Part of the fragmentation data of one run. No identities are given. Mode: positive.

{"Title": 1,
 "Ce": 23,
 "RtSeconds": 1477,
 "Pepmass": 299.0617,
 "peakList": [[61.074, 232], [160.846, 205], [225.128, 269], [228.966, 1000], [299.061, 287]]}

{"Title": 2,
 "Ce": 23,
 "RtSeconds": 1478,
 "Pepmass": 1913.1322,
 "peakList": [[156.799, 619], [173.218, 516], [202.089, 1000], [223.903, 480], [472.948, 499], [589.070, 519], [668.342, 554], [719.477, 498], [797.747, 497], [824.524, 576], [1451.685, 617], [1494.044, 584]]}

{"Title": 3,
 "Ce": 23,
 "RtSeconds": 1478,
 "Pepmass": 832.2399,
 "peakList": [[151.010, 85], [214.966, 97], [221.085, 126], [239.095, 143], [281.052, 156], [299.063, 290], [355.070, 1000], [415.037, 139], [429.089, 182], [653.231, 99], [708.707, 93], [725.155, 82]]}

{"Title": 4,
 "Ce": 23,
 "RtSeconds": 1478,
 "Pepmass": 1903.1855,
 "peakList": [[168.233, 1000], [194.645, 765], [221.143, 836], [315.772, 909], [375.164, 815], [392.528, 871], [446.675, 765], [909.173, 957], [920.360, 993], [1153.108, 890], [1313.807, 916], [1632.968, 931]]}

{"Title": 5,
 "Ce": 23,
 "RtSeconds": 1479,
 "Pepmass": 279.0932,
 "peakList": [[61.977, 45], [91.103, 39], [181.937, 43], [197.057, 39], [198.159, 47], [198.249, 40], [228.969, 53], [279.093, 1000]]}

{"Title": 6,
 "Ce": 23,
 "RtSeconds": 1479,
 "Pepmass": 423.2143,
 "peakList": [[95.894, 80], [228.962, 60], [311.313, 58], [405.787, 65], [409.890, 69], [423.214, 1000]]}

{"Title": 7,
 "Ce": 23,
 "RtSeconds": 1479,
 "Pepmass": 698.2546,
 "peakList": [[80.003, 573], [88.978, 969], [105.026, 598], [138.850, 656], [170.057, 617], [175.100, 571], [202.066, 1000], [256.044, 626], [331.857, 701], [448.682, 542]]}

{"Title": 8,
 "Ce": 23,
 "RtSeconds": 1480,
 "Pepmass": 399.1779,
 "peakList": [[97.911, 25], [98.015, 25], [136.026, 22], [199.073, 25], [294.925, 21], [320.302, 26], [399.178, 1000]]}

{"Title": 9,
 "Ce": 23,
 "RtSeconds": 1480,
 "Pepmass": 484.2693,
 "peakList": [[62.894, 433], [225.902, 383], [313.275, 372], [484.276, 1000]]}

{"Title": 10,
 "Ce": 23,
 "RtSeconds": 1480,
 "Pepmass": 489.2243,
 "peakList": [[67.000, 51], [116.933, 53], [155.914, 59], [329.084, 66], [343.230, 59], [400.984, 72], [454.095, 50], [489.225, 1000]]}

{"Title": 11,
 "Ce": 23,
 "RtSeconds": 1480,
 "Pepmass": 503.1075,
 "peakList": [[54.928, 318], [129.887, 331], [149.045, 320], [167.055, 369], [198.913, 316], [281.051, 336], [299.062, 901], [415.037, 1000]]}

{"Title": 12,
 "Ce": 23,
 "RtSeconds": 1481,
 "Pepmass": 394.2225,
 "peakList": [[110.037, 152], [119.949, 135], [123.933, 156], [202.078, 1000], [286.758, 209], [384.890, 141]]}

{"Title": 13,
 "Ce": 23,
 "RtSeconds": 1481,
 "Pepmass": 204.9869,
 "peakList": [[62.048, 135], [129.982, 128], [146.001, 131], [146.060, 134], [202.078, 561], [204.987, 1000]]}

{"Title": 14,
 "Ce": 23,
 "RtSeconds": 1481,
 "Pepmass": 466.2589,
 "peakList": [[83.954, 144], [193.967, 159], [202.078, 1000], [203.081, 270], [306.960, 166]]}

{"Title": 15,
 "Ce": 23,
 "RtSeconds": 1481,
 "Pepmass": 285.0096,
 "peakList": [[53.084, 185], [56.035, 189], [61.047, 171], [79.933, 177], [85.932, 192], [181.125, 193], [202.077, 1000]]}

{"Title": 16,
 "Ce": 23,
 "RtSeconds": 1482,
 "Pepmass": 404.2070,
 "peakList": [[98.049, 146], [181.993, 146], [202.077, 1000], [228.970, 219], [341.665, 180], [349.701, 160]]}

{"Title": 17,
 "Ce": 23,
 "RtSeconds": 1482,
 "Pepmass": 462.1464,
 "peakList": [[67.980, 152], [120.126, 150], [142.146, 151], [202.078, 1000], [223.970, 131], [310.159, 177], [322.813, 177], [384.158, 160]]}

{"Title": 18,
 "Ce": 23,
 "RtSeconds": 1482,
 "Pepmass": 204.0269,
 "peakList": [[115.857, 108], [202.078, 576], [204.027, 1000]]}

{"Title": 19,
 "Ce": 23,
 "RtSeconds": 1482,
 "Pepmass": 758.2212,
 "peakList": [[149.045, 145], [202.078, 268], [203.083, 55], [221.085, 197], [225.044, 64], [239.095, 212], [281.052, 381], [295.103, 74], [299.062, 1000], [331.015, 58], [341.018, 161], [355.070, 496], [359.030, 352], [415.037, 472], [429.089, 698], [503.108, 565], [608.338, 71]]}

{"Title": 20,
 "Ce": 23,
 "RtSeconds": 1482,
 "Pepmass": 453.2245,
 "peakList": [[76.973, 129], [110.008, 131], [153.152, 143], [172.906, 133], [200.999, 139], [202.078, 1000], [307.918, 148], [453.224, 673]]}

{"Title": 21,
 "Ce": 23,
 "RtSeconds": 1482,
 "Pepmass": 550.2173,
 "peakList": [[61.733, 838], [63.450, 728], [67.410, 787], [67.412, 881], [69.557, 770], [81.481, 729], [85.565, 857], [97.773, 1000], [193.031, 788], [241.450, 762], [247.387, 781], [298.567, 865], [489.344, 715]]}

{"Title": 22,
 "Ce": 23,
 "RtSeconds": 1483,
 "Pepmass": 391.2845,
 "peakList": [[90.086, 976], [98.034, 806], [135.964, 958], [205.246, 897], [228.963, 1000], [266.291, 893]]}

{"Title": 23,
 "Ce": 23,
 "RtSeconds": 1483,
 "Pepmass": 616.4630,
 "peakList": [[164.860, 881], [223.332, 833], [388.241, 1000]]}

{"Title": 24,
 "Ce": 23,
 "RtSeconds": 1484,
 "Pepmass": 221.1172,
 "peakList": [[52.965, 41], [90.977, 273], [149.121, 48], [207.881, 48], [221.117, 1000]]}

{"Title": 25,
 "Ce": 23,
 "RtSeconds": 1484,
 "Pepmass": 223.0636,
 "peakList": [[102.792, 143], [196.217, 158], [199.573, 144], [223.063, 1000]]}

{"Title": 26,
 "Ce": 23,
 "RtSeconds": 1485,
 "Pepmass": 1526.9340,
 "peakList": [[228.957, 653], [228.972, 1000], [229.656, 298], [286.189, 346], [455.117, 349], [552.582, 360], [595.942, 312], [1361.907, 383], [1375.692, 339]]}

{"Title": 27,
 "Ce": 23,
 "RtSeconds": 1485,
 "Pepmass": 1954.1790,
 "peakList": [[310.660, 931], [448.871, 774], [1363.039, 902], [1384.063, 945], [1449.485, 1000]]}

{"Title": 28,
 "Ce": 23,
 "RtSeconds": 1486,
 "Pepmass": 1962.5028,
 "peakList": [[181.312, 390], [202.066, 1000], [202.089, 887], [360.438, 431], [400.653, 455], [669.723, 419], [744.369, 468], [819.574, 437], [1064.780, 498], [1127.968, 544], [1186.399, 472], [1414.111, 477], [1556.801, 468], [1841.853, 563]]}

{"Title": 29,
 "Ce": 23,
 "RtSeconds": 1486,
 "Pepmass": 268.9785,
 "peakList": [[58.070, 662], [127.126, 790], [165.003, 753], [176.959, 855], [226.106, 1000], [268.978, 795]]}

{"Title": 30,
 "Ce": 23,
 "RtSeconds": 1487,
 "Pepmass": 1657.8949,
 "peakList": [[186.755, 914], [203.471, 875], [235.642, 792], [249.715, 812], [251.594, 989], [709.295, 1000], [792.537, 982], [981.805, 892], [1054.984, 934]]}

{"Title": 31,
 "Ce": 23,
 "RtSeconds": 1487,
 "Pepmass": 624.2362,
 "peakList": [[139.982, 896], [201.087, 974], [238.756, 909], [610.196, 1000]]}

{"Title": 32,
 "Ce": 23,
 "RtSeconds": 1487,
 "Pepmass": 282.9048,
 "peakList": [[55.000, 904], [76.018, 1000], [90.027, 924], [120.913, 937]]}

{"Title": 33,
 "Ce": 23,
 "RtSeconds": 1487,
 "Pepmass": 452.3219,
 "peakList": [[186.094, 625], [211.193, 487], [228.966, 1000], [327.788, 486]]}

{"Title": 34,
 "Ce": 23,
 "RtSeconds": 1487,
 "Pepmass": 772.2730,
 "peakList": [[188.997, 854], [332.012, 902], [442.216, 907], [520.904, 974], [664.180, 949], [720.050, 1000]]}

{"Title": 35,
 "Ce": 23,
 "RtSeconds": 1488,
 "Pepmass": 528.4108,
 "peakList": [[163.993, 446], [202.089, 1000], [205.869, 445], [410.069, 472], [420.046, 469], [453.805, 429], [456.961, 452]]}

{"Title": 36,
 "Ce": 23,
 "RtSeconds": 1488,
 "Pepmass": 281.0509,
 "peakList": [[50.988, 610], [74.894, 609], [88.978, 703], [172.213, 620], [183.193, 714], [281.051, 1000]]}

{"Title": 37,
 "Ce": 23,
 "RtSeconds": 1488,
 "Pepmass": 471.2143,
 "peakList": [[100.039, 144], [110.891, 162], [124.889, 144], [203.008, 158], [326.945, 150], [371.061, 162], [375.671, 168], [381.834, 142], [471.212, 1000]]}

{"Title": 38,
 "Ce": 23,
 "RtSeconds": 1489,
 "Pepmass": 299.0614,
 "peakList": [[228.966, 1000]]}

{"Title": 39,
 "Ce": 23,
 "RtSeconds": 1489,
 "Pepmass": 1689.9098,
 "peakList": [[164.551, 555], [167.457, 523], [202.089, 1000], [206.442, 596], [261.507, 529], [263.530, 541], [296.678, 594], [320.871, 602], [1060.340, 547], [1116.310, 611], [1229.750, 691], [1261.015, 562]]}

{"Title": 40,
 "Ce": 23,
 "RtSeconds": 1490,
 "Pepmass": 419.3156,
 "peakList": [[53.931, 505], [202.066, 1000], [270.890, 464], [347.092, 556]]}

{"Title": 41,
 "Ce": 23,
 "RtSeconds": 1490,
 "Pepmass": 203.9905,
 "peakList": [[69.055, 140], [158.039, 153], [203.991, 1000]]}

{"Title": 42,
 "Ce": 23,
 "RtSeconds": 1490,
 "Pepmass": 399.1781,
 "peakList": [[88.978, 25], [169.197, 21], [182.811, 21], [204.877, 25], [206.151, 24], [228.963, 29], [238.137, 26], [399.178, 1000]]}

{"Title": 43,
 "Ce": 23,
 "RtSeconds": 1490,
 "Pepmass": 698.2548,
 "peakList": [[88.978, 1000], [115.149, 610], [123.161, 707], [137.980, 570], [173.065, 737], [228.967, 950], [382.907, 630], [389.273, 669]]}

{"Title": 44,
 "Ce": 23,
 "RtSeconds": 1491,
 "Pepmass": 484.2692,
 "peakList": [[57.042, 412], [85.948, 414], [114.054, 511], [115.985, 411], [162.132, 572], [201.943, 458], [212.238, 472], [228.971, 562], [339.136, 491], [439.722, 505], [484.276, 1000]]}

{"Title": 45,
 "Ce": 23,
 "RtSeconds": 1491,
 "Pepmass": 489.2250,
 "peakList": [[57.950, 46], [58.921, 48], [149.878, 55], [160.869, 55], [228.969, 203], [316.346, 56], [391.381, 58], [469.473, 56], [489.225, 1000]]}

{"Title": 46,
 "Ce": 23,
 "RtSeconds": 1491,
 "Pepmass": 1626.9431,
 "peakList": [[180.096, 849], [202.748, 896], [234.784, 1000], [246.533, 827], [247.971, 845], [267.298, 992], [334.361, 988], [411.725, 926], [599.266, 897], [1502.612, 950]]}

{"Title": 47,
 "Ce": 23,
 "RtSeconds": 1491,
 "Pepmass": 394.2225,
 "peakList": [[52.105, 936], [52.205, 833], [52.733, 813], [57.591, 903], [60.365, 773], [61.470, 834], [78.452, 817], [102.415, 938], [105.184, 942], [116.467, 922], [138.862, 866], [209.490, 1000], [379.474, 941]]}

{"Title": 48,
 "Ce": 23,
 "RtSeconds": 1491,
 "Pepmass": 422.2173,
 "peakList": [[57.037, 934], [101.899, 987], [156.151, 852], [171.031, 1000]]}

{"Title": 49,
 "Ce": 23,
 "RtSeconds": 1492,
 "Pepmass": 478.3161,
 "peakList": [[62.026, 758], [122.935, 849], [180.995, 859], [214.046, 846], [228.970, 1000]]}

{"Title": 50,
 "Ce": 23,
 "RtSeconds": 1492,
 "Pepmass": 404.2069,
 "peakList": [[104.090, 541], [202.089, 1000], [204.200, 575], [253.187, 614], [262.779, 505], [262.798, 571], [402.181, 476]]}

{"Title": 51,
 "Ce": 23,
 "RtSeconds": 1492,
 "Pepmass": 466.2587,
 "peakList": [[51.894, 377], [70.998, 357], [147.843, 397], [165.159, 421], [173.793, 375], [202.089, 694], [221.981, 371], [228.959, 1000], [228.974, 761], [242.234, 452], [323.873, 359], [391.735, 381]]}

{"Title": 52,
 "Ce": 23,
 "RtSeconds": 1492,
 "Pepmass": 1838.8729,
 "peakList": [[195.224, 700], [244.885, 696], [556.172, 755], [564.479, 886], [1297.971, 842], [1753.870, 1000]]}

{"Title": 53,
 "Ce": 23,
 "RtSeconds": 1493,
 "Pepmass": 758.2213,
 "peakList": [[80.948, 72], [88.978, 71], [149.045, 121], [150.005, 55], [153.082, 55], [167.056, 55], [202.089, 91], [221.085, 143], [225.043, 63], [239.095, 161], [281.051, 402], [299.062, 1000], [341.018, 168], [355.069, 446], [359.028, 464], [389.034, 53], [415.037, 456], [429.089, 694], [489.052, 63], [503.107, 497], [638.853, 58], [758.220, 102]]}

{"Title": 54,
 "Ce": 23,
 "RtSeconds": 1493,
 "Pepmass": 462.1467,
 "peakList": [[57.940, 867], [90.031, 840], [158.887, 737], [255.835, 804], [274.966, 741], [348.953, 1000]]}

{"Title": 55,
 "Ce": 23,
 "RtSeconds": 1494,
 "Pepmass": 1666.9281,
 "peakList": [[151.571, 824], [164.140, 828], [166.126, 824], [244.319, 823], [252.867, 809], [380.455, 992], [780.208, 1000], [1171.697, 849], [1271.351, 978]]}

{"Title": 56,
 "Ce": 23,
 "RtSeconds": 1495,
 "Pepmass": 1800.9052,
 "peakList": [[203.665, 858], [213.866, 759], [228.967, 1000], [373.798, 833], [427.697, 725], [447.633, 738], [465.723, 715], [556.244, 748], [577.023, 757], [658.998, 834], [975.711, 787], [1327.527, 841]]}

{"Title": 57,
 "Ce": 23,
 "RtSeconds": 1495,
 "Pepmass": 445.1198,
 "peakList": [[109.079, 667], [113.055, 814], [121.999, 766], [156.809, 931], [244.862, 891], [249.886, 785], [373.360, 783], [432.985, 1000]]}

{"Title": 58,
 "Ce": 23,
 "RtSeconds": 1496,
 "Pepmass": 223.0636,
 "peakList": [[57.076, 115], [61.887, 109], [102.930, 125], [186.967, 125], [202.078, 800], [223.064, 1000]]}

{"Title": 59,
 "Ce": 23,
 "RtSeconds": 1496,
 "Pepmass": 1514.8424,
 "peakList": [[190.976, 164], [202.078, 1000], [342.967, 172], [409.373, 169], [626.448, 159], [886.613, 189]]}

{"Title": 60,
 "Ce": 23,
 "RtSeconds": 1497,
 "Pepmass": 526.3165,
 "peakList": [[74.902, 187], [166.929, 184], [202.078, 1000], [228.965, 232], [284.031, 193], [309.300, 187], [330.382, 225], [459.038, 165]]}

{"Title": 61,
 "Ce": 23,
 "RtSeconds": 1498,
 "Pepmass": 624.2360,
 "peakList": [[91.071, 146], [125.883, 142], [196.783, 162], [202.078, 1000], [380.802, 145]]}

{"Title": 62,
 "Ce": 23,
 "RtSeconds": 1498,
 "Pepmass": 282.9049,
 "peakList": [[70.445, 171], [72.525, 162], [80.758, 203], [121.331, 158], [127.402, 172], [202.078, 1000], [206.671, 163], [217.677, 159], [274.214, 185]]}

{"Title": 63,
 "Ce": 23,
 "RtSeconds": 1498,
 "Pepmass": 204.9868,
 "peakList": [[68.055, 93], [88.978, 96], [125.988, 86], [202.078, 523], [203.082, 98], [204.987, 1000]]}

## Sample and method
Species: Homo sapiens
Instrument: Thermo Orbitrap Exploris 240
Preparation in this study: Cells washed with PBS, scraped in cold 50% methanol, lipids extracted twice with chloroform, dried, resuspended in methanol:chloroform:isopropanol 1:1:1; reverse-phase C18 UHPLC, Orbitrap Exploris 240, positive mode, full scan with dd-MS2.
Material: cultured fibroblast cells
Strain: HFF-hTERT fibroblasts
Treatment: mock infection
Time: 24 hours post infection
This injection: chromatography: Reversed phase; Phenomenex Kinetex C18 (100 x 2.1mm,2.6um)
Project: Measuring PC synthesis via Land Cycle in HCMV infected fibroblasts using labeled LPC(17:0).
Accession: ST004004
